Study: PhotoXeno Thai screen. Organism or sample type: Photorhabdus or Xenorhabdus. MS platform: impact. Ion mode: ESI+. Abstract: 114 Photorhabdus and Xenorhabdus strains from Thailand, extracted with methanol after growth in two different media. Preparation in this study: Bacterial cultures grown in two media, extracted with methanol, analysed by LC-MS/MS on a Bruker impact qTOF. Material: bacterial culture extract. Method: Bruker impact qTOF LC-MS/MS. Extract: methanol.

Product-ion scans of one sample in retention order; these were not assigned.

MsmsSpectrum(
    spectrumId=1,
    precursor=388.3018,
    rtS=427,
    peaks=[(95.084, 8), (129.102, 17), (310.273, 6), (345.743, 19), (346.246, 7), (353.220, 5), (360.748, 12), (361.251, 9), (369.755, 26), (370.255, 14), (370.306, 6), (378.760, 100), (378.821, 12), (379.262, 56), (379.316, 13), (379.763, 13), (379.818, 8), (382.301, 8), (382.967, 5), (383.228, 6), (385.292, 14), (388.306, 64)]
)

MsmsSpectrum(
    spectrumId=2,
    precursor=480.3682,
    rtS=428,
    peaks=[(100.111, 100), (112.086, 20), (128.106, 25), (142.086, 12), (156.101, 50), (213.159, 9), (224.165, 12), (225.170, 16), (227.175, 12), (239.187, 12), (241.191, 13), (283.201, 12), (297.733, 14), (304.741, 10), (340.259, 35), (354.275, 28), (361.283, 17), (361.785, 9), (368.291, 21), (382.306, 14), (424.833, 25), (425.334, 11)]
)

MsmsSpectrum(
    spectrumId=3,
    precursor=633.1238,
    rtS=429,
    peaks=[(102.066, 41), (111.071, 5), (117.090, 9), (124.080, 53), (131.070, 7), (133.085, 100), (144.076, 10), (146.093, 31), (155.099, 35), (166.090, 13), (168.107, 14), (175.096, 5), (177.112, 72), (188.103, 12), (190.120, 9), (199.125, 28), (210.116, 7), (221.138, 36), (232.130, 4), (243.152, 18), (265.164, 19), (309.191, 8)]
)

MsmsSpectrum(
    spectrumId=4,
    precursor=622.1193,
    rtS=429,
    peaks=[(102.066, 30), (117.090, 8), (124.080, 42), (131.070, 6), (133.085, 100), (144.076, 9), (146.093, 31), (155.098, 32), (166.090, 8), (168.107, 17), (175.096, 8), (177.112, 68), (188.103, 9), (190.120, 10), (199.125, 27), (221.138, 34), (243.151, 18), (265.164, 16), (287.176, 6), (309.190, 11), (354.276, 7), (371.794, 8)]
)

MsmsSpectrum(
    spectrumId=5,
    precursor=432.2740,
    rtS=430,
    peaks=[(100.111, 22), (102.067, 11), (124.078, 19), (129.101, 71), (133.086, 34), (146.093, 16), (147.111, 15), (155.099, 14), (177.113, 13), (220.167, 18), (257.197, 13), (275.209, 12), (312.291, 18), (326.232, 14), (402.252, 13), (415.303, 13), (419.827, 16), (419.960, 13), (420.320, 19), (428.833, 100), (429.334, 43), (429.834, 17)]
)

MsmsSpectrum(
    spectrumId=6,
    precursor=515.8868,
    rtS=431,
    peaks=[(100.111, 60), (102.066, 55), (124.080, 59), (133.085, 100), (142.086, 34), (146.093, 30), (155.098, 26), (156.102, 19), (177.112, 44), (210.149, 15), (213.160, 23), (225.170, 16), (227.176, 22), (326.244, 61), (340.260, 95), (341.262, 17), (354.275, 45), (371.794, 38), (372.295, 19), (453.343, 18), (460.351, 22), (467.359, 32)]
)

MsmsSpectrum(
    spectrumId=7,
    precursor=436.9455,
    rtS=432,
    peaks=[(185.164, 4), (196.133, 50), (197.136, 6), (213.160, 17), (227.175, 10), (326.244, 100), (327.246, 19)]
)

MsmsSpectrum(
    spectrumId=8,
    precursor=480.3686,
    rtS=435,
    peaks=[(100.111, 100), (112.086, 20), (128.106, 17), (142.086, 19), (156.102, 41), (199.180, 9), (224.164, 9), (227.175, 15), (234.183, 9), (239.187, 19), (241.191, 19), (269.186, 9), (283.201, 10), (297.733, 23), (340.259, 21), (354.275, 48), (355.279, 9), (361.283, 36), (361.785, 13), (368.291, 26), (424.833, 29), (425.334, 15)]
)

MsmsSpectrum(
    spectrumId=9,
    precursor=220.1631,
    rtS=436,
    peaks=[(100.078, 14), (101.920, 13), (105.032, 14), (105.069, 100), (106.073, 22), (114.091, 47), (122.041, 14), (122.097, 36), (125.060, 14), (129.071, 14), (131.117, 17), (134.956, 25), (150.130, 81), (152.947, 12), (154.120, 14), (156.059, 13), (167.107, 19), (182.120, 25), (185.165, 23), (191.085, 70), (192.094, 63), (193.101, 14)]
)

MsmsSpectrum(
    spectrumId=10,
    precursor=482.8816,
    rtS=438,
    peaks=[(100.111, 100), (102.066, 11), (112.086, 12), (114.090, 12), (124.080, 10), (128.106, 18), (133.085, 15), (142.086, 21), (156.101, 37), (199.180, 9), (224.163, 9), (227.176, 15), (239.187, 13), (241.191, 14), (252.156, 9), (297.733, 15), (340.259, 22), (354.275, 46), (355.277, 9), (361.284, 18), (368.290, 26), (424.833, 17)]
)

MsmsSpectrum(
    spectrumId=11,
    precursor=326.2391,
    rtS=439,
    peaks=[(95.085, 9), (97.063, 5), (100.075, 38), (101.078, 6), (114.090, 23), (115.093, 6), (128.071, 4), (129.102, 30), (130.085, 9), (134.096, 4), (134.978, 4), (142.087, 3), (147.113, 4), (170.154, 9), (185.165, 100), (186.167, 6), (196.132, 4), (213.160, 39), (252.156, 12), (257.198, 4), (275.206, 4), (326.243, 8)]
)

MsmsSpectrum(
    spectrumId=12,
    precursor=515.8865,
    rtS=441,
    peaks=[(100.111, 26), (102.066, 74), (124.080, 73), (133.085, 100), (142.086, 37), (144.076, 15), (146.093, 39), (147.112, 17), (155.098, 24), (177.112, 42), (213.159, 18), (221.138, 12), (227.176, 15), (239.187, 13), (326.243, 60), (340.259, 50), (354.275, 18), (396.801, 18), (403.808, 13), (453.344, 17), (460.352, 17), (467.359, 20)]
)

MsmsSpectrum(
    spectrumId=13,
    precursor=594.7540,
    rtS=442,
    peaks=[(102.066, 50), (124.080, 50), (131.069, 9), (133.085, 100), (144.076, 14), (146.094, 37), (155.098, 31), (166.091, 14), (168.107, 18), (177.112, 67), (188.103, 9), (190.120, 9), (199.125, 24), (210.117, 9), (221.138, 26), (243.151, 17), (265.165, 13), (340.259, 8), (358.216, 37), (359.219, 11), (442.849, 15), (471.299, 16)]
)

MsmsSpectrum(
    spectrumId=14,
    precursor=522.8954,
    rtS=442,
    peaks=[(100.111, 48), (102.066, 69), (124.080, 68), (133.085, 100), (142.086, 19), (144.076, 12), (146.093, 37), (155.098, 30), (156.101, 16), (177.112, 53), (199.125, 11), (213.160, 16), (221.138, 15), (227.175, 16), (241.191, 12), (326.244, 23), (340.259, 56), (341.263, 11), (354.275, 38), (368.291, 13), (467.359, 24), (481.375, 12)]
)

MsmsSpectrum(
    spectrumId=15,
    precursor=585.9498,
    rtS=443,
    peaks=[(102.067, 47), (117.089, 10), (124.080, 68), (133.085, 100), (144.077, 24), (146.094, 32), (155.098, 33), (166.090, 25), (168.107, 14), (177.112, 64), (188.103, 18), (190.120, 8), (199.125, 30), (210.117, 15), (221.138, 36), (232.130, 10), (243.149, 11), (254.144, 9), (265.164, 15), (276.155, 7), (582.397, 13), (583.403, 9)]
)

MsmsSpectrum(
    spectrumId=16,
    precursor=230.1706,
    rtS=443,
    peaks=[(95.085, 29), (97.968, 34), (100.930, 22), (101.106, 24), (105.072, 19), (124.105, 15), (125.071, 16), (129.102, 57), (140.047, 13), (144.045, 29), (146.117, 100), (156.080, 17), (171.038, 14), (174.029, 15), (181.097, 39), (189.069, 20), (190.078, 21), (202.077, 38), (203.086, 22), (204.094, 13), (212.106, 18), (227.144, 13)]
)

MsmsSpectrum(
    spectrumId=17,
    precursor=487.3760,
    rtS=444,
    peaks=[(100.111, 100), (112.086, 20), (128.106, 26), (142.086, 15), (156.101, 44), (199.180, 7), (224.165, 10), (227.175, 12), (239.187, 24), (241.191, 24), (283.201, 10), (304.741, 20), (305.242, 8), (340.259, 11), (354.275, 37), (368.291, 60), (368.792, 14), (369.292, 9), (382.306, 10), (431.841, 28), (432.342, 11), (481.374, 7)]
)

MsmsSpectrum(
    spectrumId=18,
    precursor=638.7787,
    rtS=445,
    peaks=[(102.067, 37), (117.090, 9), (124.080, 60), (131.069, 6), (133.085, 100), (144.076, 16), (146.093, 35), (155.099, 31), (166.090, 15), (168.107, 21), (177.112, 68), (188.103, 11), (190.120, 8), (199.125, 25), (210.116, 7), (212.133, 6), (221.138, 35), (232.130, 8), (243.151, 15), (254.142, 9), (265.165, 12), (309.191, 6)]
)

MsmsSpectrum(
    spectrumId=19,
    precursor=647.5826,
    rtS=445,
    peaks=[(102.066, 38), (117.090, 11), (124.080, 48), (131.070, 7), (133.085, 100), (134.089, 5), (144.076, 14), (146.093, 36), (155.099, 30), (166.090, 17), (168.108, 16), (177.112, 70), (188.103, 13), (190.120, 12), (199.125, 24), (210.116, 10), (221.138, 34), (232.129, 7), (243.151, 14), (254.142, 6), (265.165, 17), (309.190, 7)]
)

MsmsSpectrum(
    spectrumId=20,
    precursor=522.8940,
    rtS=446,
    peaks=[(100.111, 89), (102.066, 22), (112.086, 18), (114.090, 14), (124.080, 19), (133.085, 28), (142.086, 42), (156.101, 23), (177.112, 15), (185.165, 12), (213.159, 23), (225.170, 22), (227.175, 20), (326.244, 30), (340.259, 100), (341.262, 20), (354.275, 44), (410.817, 26), (411.319, 13), (467.359, 45), (467.861, 13), (481.374, 15)]
)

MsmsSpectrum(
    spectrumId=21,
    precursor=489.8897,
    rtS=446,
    peaks=[(100.111, 100), (101.114, 8), (112.086, 17), (114.090, 8), (128.106, 26), (133.085, 9), (142.086, 14), (156.101, 46), (224.164, 10), (227.175, 14), (239.187, 20), (241.191, 22), (283.202, 9), (304.741, 15), (340.259, 11), (354.275, 31), (368.291, 47), (369.293, 9), (375.281, 10), (382.270, 9), (430.821, 7), (431.841, 19)]
)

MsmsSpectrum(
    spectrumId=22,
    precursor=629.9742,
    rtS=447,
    peaks=[(102.067, 39), (117.090, 10), (124.080, 48), (133.085, 100), (144.077, 23), (146.094, 34), (155.099, 28), (166.090, 26), (168.107, 21), (175.097, 7), (177.112, 66), (188.103, 22), (190.120, 14), (199.126, 26), (210.116, 19), (212.134, 7), (221.138, 35), (232.129, 12), (243.151, 15), (265.165, 19), (300.738, 7), (609.848, 7)]
)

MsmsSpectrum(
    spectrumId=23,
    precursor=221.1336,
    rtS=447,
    peaks=[(95.046, 14), (102.995, 14), (103.052, 30), (105.044, 13), (105.071, 17), (117.069, 13), (118.924, 15), (121.082, 13), (129.101, 34), (134.958, 26), (145.103, 16), (155.057, 16), (157.087, 15), (158.094, 14), (161.097, 14), (166.034, 16), (169.077, 14), (189.069, 34), (190.075, 18), (191.085, 100), (192.092, 44), (202.078, 17)]
)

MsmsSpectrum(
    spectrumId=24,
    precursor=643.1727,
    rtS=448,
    peaks=[(102.066, 47), (117.090, 12), (124.080, 50), (131.070, 9), (133.085, 100), (144.076, 20), (146.093, 37), (155.099, 22), (166.091, 20), (168.107, 23), (177.112, 65), (188.103, 18), (190.120, 9), (199.125, 21), (210.116, 18), (221.138, 28), (232.128, 7), (243.151, 10), (254.142, 7), (265.165, 16), (298.212, 14), (300.740, 7)]
)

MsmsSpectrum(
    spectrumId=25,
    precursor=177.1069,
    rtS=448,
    peaks=[(96.043, 13), (101.001, 67), (103.053, 44), (104.047, 30), (105.068, 21), (108.080, 15), (117.055, 58), (117.069, 25), (118.064, 67), (128.049, 100), (129.069, 21), (130.064, 38), (131.084, 21), (132.044, 75), (135.091, 13), (136.110, 12), (146.060, 20), (149.105, 14), (153.072, 12), (154.965, 13), (155.065, 15), (160.077, 12)]
)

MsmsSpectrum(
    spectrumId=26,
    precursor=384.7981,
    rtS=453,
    peaks=[(127.039, 6), (129.101, 15), (130.086, 7), (147.111, 6), (312.289, 11), (337.746, 9), (346.752, 29), (347.253, 12), (352.753, 6), (353.217, 9), (361.757, 20), (362.258, 7), (363.754, 7), (364.256, 7), (370.762, 42), (371.264, 10), (372.760, 17), (373.260, 12), (379.767, 100), (380.269, 35), (380.770, 7), (383.229, 9)]
)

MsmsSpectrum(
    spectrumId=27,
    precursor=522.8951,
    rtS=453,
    peaks=[(100.111, 32), (102.066, 75), (112.086, 10), (114.091, 11), (124.080, 67), (133.085, 100), (142.086, 25), (146.093, 35), (155.099, 37), (156.101, 15), (168.108, 10), (177.112, 45), (199.127, 13), (221.139, 14), (227.175, 18), (239.187, 11), (326.243, 24), (340.259, 55), (341.263, 11), (354.275, 28), (403.810, 18), (467.358, 27)]
)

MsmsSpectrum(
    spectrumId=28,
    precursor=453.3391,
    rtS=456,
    peaks=[(100.111, 100), (101.114, 6), (114.092, 4), (128.107, 4), (129.102, 8), (133.085, 3), (142.084, 4), (185.164, 16), (196.133, 12), (199.181, 4), (210.149, 53), (211.152, 7), (213.160, 15), (227.175, 6), (241.192, 6), (326.244, 5), (340.259, 45), (341.263, 10), (453.344, 28)]
)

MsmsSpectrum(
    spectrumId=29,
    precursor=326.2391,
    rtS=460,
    peaks=[(100.075, 31), (100.111, 18), (105.032, 10), (105.070, 10), (114.091, 33), (115.053, 8), (128.069, 8), (129.068, 8), (129.102, 21), (134.978, 6), (162.051, 6), (177.073, 7), (185.165, 100), (186.165, 8), (191.086, 19), (192.089, 8), (203.084, 9), (213.159, 46), (219.079, 15), (232.114, 8), (255.047, 7), (326.243, 13)]
)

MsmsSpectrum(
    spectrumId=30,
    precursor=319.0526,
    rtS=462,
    peaks=[(172.021, 12), (221.071, 6), (239.028, 3), (240.035, 83), (241.039, 13), (242.033, 4), (253.043, 100), (254.048, 18), (255.041, 5), (301.046, 58), (302.050, 11), (303.044, 6)]
)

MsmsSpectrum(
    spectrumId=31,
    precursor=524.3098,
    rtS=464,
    peaks=[(100.111, 29), (102.066, 88), (111.072, 11), (114.090, 7), (117.091, 8), (124.080, 79), (128.106, 9), (129.102, 16), (130.086, 9), (131.070, 7), (133.085, 100), (142.086, 9), (144.076, 20), (146.093, 35), (147.113, 13), (155.098, 13), (156.102, 11), (166.090, 8), (177.113, 37), (246.185, 10), (340.259, 10), (524.317, 13)]
)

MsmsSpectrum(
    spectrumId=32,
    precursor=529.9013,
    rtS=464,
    peaks=[(100.111, 25), (102.067, 74), (124.080, 73), (133.085, 100), (142.086, 16), (144.077, 13), (146.093, 40), (155.098, 23), (156.101, 10), (166.089, 10), (168.107, 15), (177.112, 51), (188.103, 10), (199.124, 12), (221.139, 14), (227.175, 16), (239.186, 11), (326.245, 10), (340.260, 31), (354.276, 30), (410.817, 14), (467.358, 11)]
)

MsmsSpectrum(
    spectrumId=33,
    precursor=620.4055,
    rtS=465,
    peaks=[(100.111, 15), (102.066, 73), (113.058, 6), (117.090, 9), (124.080, 62), (131.069, 10), (133.085, 100), (134.088, 5), (144.077, 17), (146.093, 30), (155.099, 17), (166.090, 14), (168.106, 8), (177.112, 38), (188.102, 7), (190.120, 4), (199.124, 5), (210.116, 5), (221.139, 9), (227.174, 4), (354.276, 11), (620.410, 5)]
)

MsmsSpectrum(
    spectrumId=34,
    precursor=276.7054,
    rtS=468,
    peaks=[(95.084, 4), (105.032, 4), (110.989, 3), (129.103, 3), (190.078, 6), (191.085, 6), (192.093, 29), (197.128, 7), (202.080, 3), (203.085, 12), (204.092, 5), (205.101, 17), (219.082, 3), (220.088, 100), (231.079, 4), (235.111, 19)]
)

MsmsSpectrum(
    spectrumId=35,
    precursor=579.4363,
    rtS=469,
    peaks=[(100.111, 24), (102.066, 59), (117.090, 10), (124.080, 66), (133.085, 100), (142.085, 17), (144.076, 13), (146.093, 41), (155.099, 30), (156.101, 10), (166.090, 9), (168.106, 16), (177.112, 49), (199.125, 16), (213.160, 10), (221.138, 16), (326.244, 31), (327.247, 15), (340.259, 34), (341.263, 10), (354.275, 15), (467.358, 10)]
)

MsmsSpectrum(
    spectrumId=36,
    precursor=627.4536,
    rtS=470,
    peaks=[(100.111, 10), (102.066, 72), (113.059, 5), (117.090, 12), (124.080, 58), (131.069, 8), (133.085, 100), (134.089, 10), (142.087, 4), (144.077, 18), (146.093, 39), (155.099, 21), (166.090, 16), (168.107, 13), (177.112, 37), (188.103, 9), (190.120, 7), (193.114, 5), (199.125, 6), (221.139, 10), (340.260, 18), (467.360, 5)]
)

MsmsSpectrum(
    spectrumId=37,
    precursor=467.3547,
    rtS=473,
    peaks=[(95.084, 7), (100.111, 100), (101.114, 5), (128.107, 5), (129.102, 14), (130.085, 35), (133.085, 5), (147.113, 38), (156.101, 4), (185.165, 5), (199.181, 12), (210.148, 34), (211.152, 5), (213.160, 5), (224.165, 31), (225.167, 6), (227.176, 15), (296.258, 22), (340.261, 31), (341.260, 5), (354.275, 13), (467.360, 20)]
)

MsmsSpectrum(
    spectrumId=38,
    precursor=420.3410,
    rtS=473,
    peaks=[(95.084, 7), (114.090, 5), (126.090, 5), (142.085, 6), (175.087, 9), (196.133, 7), (220.167, 25), (276.710, 36), (277.211, 12), (326.244, 16), (327.246, 6), (333.253, 30), (333.754, 11), (374.816, 5), (389.327, 21), (389.829, 9), (393.821, 6), (402.829, 5), (410.332, 5), (411.341, 100), (411.842, 46), (412.343, 17)]
)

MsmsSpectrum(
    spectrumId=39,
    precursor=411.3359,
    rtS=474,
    peaks=[(100.111, 86), (114.090, 37), (128.107, 26), (129.102, 38), (140.070, 100), (142.085, 37), (188.111, 43), (220.165, 58), (227.174, 75), (265.188, 27), (275.207, 36), (276.708, 42), (277.211, 36), (283.717, 93), (290.725, 33), (326.243, 51), (326.709, 25), (340.262, 85), (340.762, 33), (342.182, 27), (354.277, 36), (408.847, 41)]
)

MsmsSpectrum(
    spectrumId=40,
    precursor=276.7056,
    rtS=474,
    peaks=[(114.091, 29), (129.103, 9), (130.085, 12), (142.085, 8), (147.113, 11), (150.129, 52), (154.122, 6), (182.118, 6), (185.165, 24), (192.093, 29), (196.134, 14), (203.086, 14), (205.101, 19), (208.089, 10), (213.160, 24), (214.162, 6), (220.088, 100), (220.168, 6), (235.113, 11), (236.081, 9), (258.181, 19), (263.107, 5)]
)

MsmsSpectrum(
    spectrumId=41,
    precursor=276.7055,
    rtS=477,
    peaks=[(105.033, 5), (114.091, 15), (129.103, 4), (142.040, 5), (142.086, 4), (150.128, 35), (182.118, 6), (185.164, 16), (190.077, 6), (191.085, 7), (192.094, 39), (196.131, 8), (203.085, 19), (204.094, 5), (205.102, 17), (213.159, 12), (220.089, 100), (231.082, 5), (235.112, 17), (256.008, 6), (258.181, 3), (263.106, 6)]
)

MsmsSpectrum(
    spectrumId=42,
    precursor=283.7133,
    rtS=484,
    peaks=[(95.085, 4), (105.032, 5), (115.053, 5), (127.054, 3), (129.101, 4), (178.077, 5), (190.077, 7), (191.086, 43), (192.093, 84), (193.096, 11), (202.078, 16), (203.085, 24), (204.092, 11), (205.101, 15), (219.080, 4), (220.088, 85), (221.093, 11), (228.232, 100), (235.111, 6), (253.043, 7), (254.051, 8), (269.074, 13)]
)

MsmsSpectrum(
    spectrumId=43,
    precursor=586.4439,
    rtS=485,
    peaks=[(100.111, 64), (102.066, 31), (124.080, 29), (133.085, 40), (142.086, 26), (146.093, 19), (155.099, 10), (156.102, 16), (177.112, 25), (210.148, 11), (213.159, 15), (224.164, 10), (227.175, 12), (326.244, 21), (340.259, 100), (341.262, 19), (354.275, 52), (355.277, 9), (368.290, 10), (467.359, 41), (468.362, 10), (481.374, 19)]
)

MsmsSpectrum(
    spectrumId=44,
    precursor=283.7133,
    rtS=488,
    peaks=[(95.085, 3), (100.111, 34), (105.033, 4), (114.090, 3), (157.136, 9), (191.085, 5), (192.093, 37), (193.098, 4), (199.180, 3), (202.079, 4), (203.085, 11), (204.093, 7), (205.100, 21), (213.160, 6), (220.088, 100), (221.092, 18), (231.080, 4), (235.111, 19), (263.107, 7), (269.076, 3)]
)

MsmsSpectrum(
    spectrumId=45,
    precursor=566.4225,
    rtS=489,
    peaks=[(100.111, 55), (102.066, 77), (117.091, 10), (124.079, 66), (133.085, 100), (142.085, 15), (144.076, 18), (146.093, 35), (155.099, 21), (156.102, 9), (166.089, 16), (168.106, 11), (177.112, 36), (196.133, 73), (197.137, 12), (210.149, 13), (213.159, 12), (227.176, 15), (340.259, 74), (341.263, 20), (453.344, 18), (566.428, 24)]
)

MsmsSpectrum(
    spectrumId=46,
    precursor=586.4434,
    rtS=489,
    peaks=[(100.111, 40), (102.066, 72), (117.090, 10), (124.080, 74), (133.085, 100), (142.086, 10), (144.076, 13), (146.093, 44), (155.098, 28), (156.102, 17), (168.107, 20), (177.112, 67), (199.126, 16), (213.159, 10), (221.138, 18), (227.175, 13), (326.243, 13), (340.259, 62), (341.261, 13), (354.275, 38), (467.359, 28), (481.373, 9)]
)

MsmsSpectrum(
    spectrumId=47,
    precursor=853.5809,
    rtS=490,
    peaks=[(100.111, 22), (133.085, 15), (142.085, 11), (146.092, 7), (177.112, 8), (185.164, 8), (196.133, 20), (210.149, 17), (213.159, 11), (227.176, 16), (326.244, 87), (327.247, 22), (340.260, 100), (341.263, 20), (439.327, 34), (440.332, 7), (453.343, 70), (454.347, 15), (566.427, 32), (567.430, 8), (679.509, 24), (680.510, 7)]
)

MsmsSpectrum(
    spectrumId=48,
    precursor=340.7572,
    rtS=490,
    peaks=[(100.111, 100), (101.114, 5), (105.069, 13), (114.091, 31), (128.106, 4), (142.086, 7), (150.130, 12), (157.137, 20), (185.165, 18), (196.133, 17), (199.180, 13), (210.149, 16), (213.160, 12), (227.176, 15), (235.181, 10), (326.244, 14)]
)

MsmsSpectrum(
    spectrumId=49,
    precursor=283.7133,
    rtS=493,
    peaks=[(100.111, 50), (114.091, 8), (115.053, 5), (150.129, 14), (157.137, 4), (174.055, 5), (185.165, 11), (189.078, 5), (191.086, 4), (192.093, 33), (193.097, 5), (203.085, 14), (204.092, 7), (205.101, 15), (210.149, 4), (213.159, 6), (220.088, 100), (221.093, 13), (231.082, 5), (235.112, 14), (248.107, 11), (280.133, 4)]
)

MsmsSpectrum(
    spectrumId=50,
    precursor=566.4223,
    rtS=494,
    peaks=[(100.111, 10), (102.067, 75), (117.090, 12), (124.080, 68), (133.085, 100), (142.085, 14), (144.077, 16), (146.093, 30), (155.098, 13), (166.090, 10), (168.106, 9), (177.111, 37), (185.164, 12), (196.133, 11), (210.149, 70), (211.151, 10), (213.160, 19), (326.244, 69), (327.247, 15), (340.260, 12), (453.344, 13), (566.426, 28)]
)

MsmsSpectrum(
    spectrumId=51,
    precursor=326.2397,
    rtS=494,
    peaks=[(100.076, 40), (108.088, 17), (114.090, 21), (116.974, 14), (127.074, 13), (128.074, 16), (129.102, 29), (130.084, 13), (131.001, 13), (134.978, 36), (137.160, 14), (150.948, 13), (170.959, 15), (175.032, 16), (185.165, 100), (186.165, 19), (196.132, 15), (197.094, 15), (213.162, 21), (224.134, 14), (262.156, 14), (326.241, 22)]
)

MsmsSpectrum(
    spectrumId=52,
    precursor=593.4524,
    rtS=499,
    peaks=[(99.080, 9), (100.111, 23), (102.066, 64), (117.090, 14), (124.080, 64), (131.069, 10), (133.085, 100), (144.076, 14), (146.093, 35), (155.099, 29), (156.101, 8), (166.090, 18), (168.107, 17), (177.112, 54), (188.103, 13), (190.121, 7), (199.125, 15), (210.116, 9), (221.138, 20), (340.259, 18), (354.276, 20), (481.374, 9)]
)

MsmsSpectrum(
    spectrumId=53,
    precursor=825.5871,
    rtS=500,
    peaks=[(124.080, 4), (133.085, 10), (142.086, 3), (147.113, 3), (177.112, 4), (185.164, 5), (196.133, 20), (213.159, 17), (326.244, 100), (327.247, 14), (340.260, 7), (439.328, 45), (440.332, 13), (453.344, 3), (484.375, 6), (552.412, 21), (553.416, 6), (665.495, 6), (666.498, 3)]
)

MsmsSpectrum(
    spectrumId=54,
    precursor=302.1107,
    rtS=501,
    peaks=[(100.112, 27), (102.928, 35), (105.068, 42), (107.058, 23), (115.054, 24), (117.055, 24), (123.101, 20), (129.101, 31), (130.087, 22), (131.046, 22), (134.955, 100), (139.090, 22), (142.090, 20), (146.061, 27), (147.111, 23), (156.137, 20), (161.955, 31), (178.998, 21), (220.088, 25), (225.159, 25), (264.929, 22), (285.136, 21)]
)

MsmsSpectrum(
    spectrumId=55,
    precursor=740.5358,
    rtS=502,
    peaks=[(99.079, 11), (100.111, 14), (102.066, 49), (117.090, 15), (124.080, 37), (133.085, 100), (144.076, 33), (146.093, 30), (155.099, 18), (166.090, 26), (177.112, 38), (188.103, 17), (190.120, 10), (210.149, 13), (221.138, 14), (232.128, 10), (326.244, 78), (327.247, 12), (340.260, 33), (453.342, 43), (454.346, 11), (580.440, 15)]
)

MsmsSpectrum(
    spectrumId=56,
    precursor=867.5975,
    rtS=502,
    peaks=[(100.111, 27), (133.086, 10), (142.085, 5), (196.133, 9), (199.180, 9), (210.149, 25), (213.160, 10), (227.175, 14), (326.244, 32), (327.247, 5), (340.259, 100), (341.263, 15), (354.275, 31), (355.277, 6), (453.343, 38), (454.345, 9), (467.359, 35), (468.360, 9), (580.442, 22), (581.444, 9), (693.524, 13), (694.528, 6)]
)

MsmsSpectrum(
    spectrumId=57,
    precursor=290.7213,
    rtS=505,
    peaks=[(100.111, 100), (101.115, 11), (109.101, 4), (120.996, 4), (128.106, 4), (129.102, 8), (142.086, 3), (152.945, 5), (157.137, 12), (164.145, 4), (172.025, 10), (193.103, 3), (199.180, 4), (210.147, 4), (211.144, 21), (221.096, 4), (254.993, 3), (288.192, 3), (288.291, 4)]
)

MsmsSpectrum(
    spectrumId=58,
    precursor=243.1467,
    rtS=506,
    peaks=[(95.084, 65), (97.100, 27), (98.059, 26), (103.052, 24), (109.100, 25), (120.080, 100), (120.939, 25), (127.053, 18), (127.980, 19), (128.059, 24), (130.085, 42), (131.048, 17), (141.071, 18), (147.110, 35), (153.894, 20), (154.070, 24), (156.094, 29), (157.072, 18), (172.116, 33), (203.110, 21), (224.237, 39), (225.119, 19)]
)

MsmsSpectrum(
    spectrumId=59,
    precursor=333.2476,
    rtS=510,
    peaks=[(104.052, 7), (114.090, 35), (129.101, 10), (142.086, 29), (150.129, 51), (185.164, 16), (196.133, 41), (197.137, 7), (206.168, 7), (213.159, 36), (220.167, 91), (221.170, 10), (227.176, 6), (235.179, 8), (239.028, 12), (276.710, 43), (277.209, 19), (317.075, 81), (318.076, 14), (326.242, 100), (327.247, 23), (333.253, 6)]
)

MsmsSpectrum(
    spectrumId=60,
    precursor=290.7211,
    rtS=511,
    peaks=[(97.099, 5), (100.111, 100), (105.069, 5), (114.091, 6), (129.102, 6), (144.042, 7), (150.129, 16), (154.053, 5), (157.137, 18), (172.023, 9), (173.030, 6), (185.163, 18), (191.086, 5), (196.133, 5), (199.180, 8), (211.145, 8), (213.158, 16), (221.094, 6), (227.173, 6), (272.143, 12), (281.151, 5), (288.286, 9)]
)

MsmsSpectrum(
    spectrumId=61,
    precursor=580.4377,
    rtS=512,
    peaks=[(99.079, 5), (102.066, 60), (111.072, 4), (113.059, 4), (115.074, 6), (117.090, 7), (124.080, 54), (131.069, 4), (133.085, 100), (134.089, 4), (144.076, 12), (146.093, 24), (155.099, 12), (157.123, 4), (166.089, 11), (168.107, 8), (177.112, 31), (188.104, 6), (190.120, 7), (221.139, 8), (224.165, 4), (326.242, 5)]
)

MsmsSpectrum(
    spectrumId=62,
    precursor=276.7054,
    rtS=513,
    peaks=[(129.102, 3), (155.060, 3), (190.077, 5), (191.085, 6), (192.094, 44), (197.129, 5), (203.085, 22), (204.094, 5), (205.102, 22), (220.088, 100), (221.093, 5), (231.080, 4), (235.111, 19), (263.108, 3)]
)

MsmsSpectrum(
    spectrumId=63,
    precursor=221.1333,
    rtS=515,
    peaks=[(102.008, 9), (105.071, 9), (113.038, 12), (116.059, 8), (117.971, 8), (118.040, 11), (118.065, 9), (119.083, 12), (124.025, 8), (130.955, 14), (134.955, 32), (136.972, 10), (146.058, 14), (147.125, 9), (149.025, 12), (165.056, 9), (172.030, 12), (178.076, 9), (189.070, 16), (190.077, 23), (191.086, 100), (192.094, 20)]
)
